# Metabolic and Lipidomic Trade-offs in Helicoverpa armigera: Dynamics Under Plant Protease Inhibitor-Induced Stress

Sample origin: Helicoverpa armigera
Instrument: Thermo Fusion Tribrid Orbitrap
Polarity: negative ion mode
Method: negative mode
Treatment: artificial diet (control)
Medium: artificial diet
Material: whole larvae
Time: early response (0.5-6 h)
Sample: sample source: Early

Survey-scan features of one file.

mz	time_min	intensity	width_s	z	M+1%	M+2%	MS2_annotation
326.8297	0.07	1.2e5	6	-	-	-
394.8904	0.10	3.7e5	21	1	7	-
326.9030	0.10	1.7e5	18	-	-	-
588.8973	0.41	1.2e5	21	1	12	-
452.9224	0.47	2.1e5	22	1	9	-
248.9603	0.47	1.2e5	24	-	-	-
384.9350	0.48	1.9e5	23	1	9	3
520.9098	0.49	1.6e5	22	1	10	5
378.9180	0.49	9.1e4	21	-	-	-
330.0466	0.54	2.5e6	5	-	-	-	C12H12NO10-
258.0620	0.54	4.6e5	6	-	-	-	C10H12NO7-
274.0570	0.54	2.6e5	6	-	-	-	C10H12NO8-
553.1549	0.54	1.8e5	6	-	-	-
304.0675	0.54	1.2e5	6	-	-	-
359.0985	0.57	4.5e6	6	-	-	-
370.9750	0.57	1.4e6	5	-	-	-
391.1018	0.57	9.4e5	6	1	15	32
347.9947	0.57	8.4e5	5	-	-	-
377.0860	0.57	6.9e5	6	1	12	30
380.7145	0.57	4.8e5	5	-	-	-
279.0393	0.57	3.7e5	5	-	-	-
306.9689	0.57	2.9e5	5	-	-	-
469.0218	0.57	2.8e5	6	1	13	-
256.0467	0.57	2.7e5	8	-	-	-
563.1838	0.57	2.5e5	8	1	20	-
256.0596	0.57	2.3e5	5	-	-	-
272.0415	0.57	1.6e5	6	-	-	-
549.1682	0.57	1.6e5	8	-	-	-
277.0568	0.57	1.3e5	6	-	-	-
316.7394	0.57	1.1e5	8	-	-	-
349.0703	0.60	5.2e6	7	1	16	32
401.1308	0.60	2.3e6	9	1	16	-
441.0061	0.60	2.3e6	7	1	16	-
387.1151	0.60	1.1e6	9	1	15	3
305.0131	0.60	7.4e5	7	-	-	-
300.9220	0.60	4.3e5	5	-	-	-
341.1094	0.60	4.2e5	9	1	13	-
357.0569	0.60	3.6e5	7	-	-	-
417.1047	0.60	3.6e5	7	1	20	-
323.0890	0.60	2.8e5	9	1	20	-
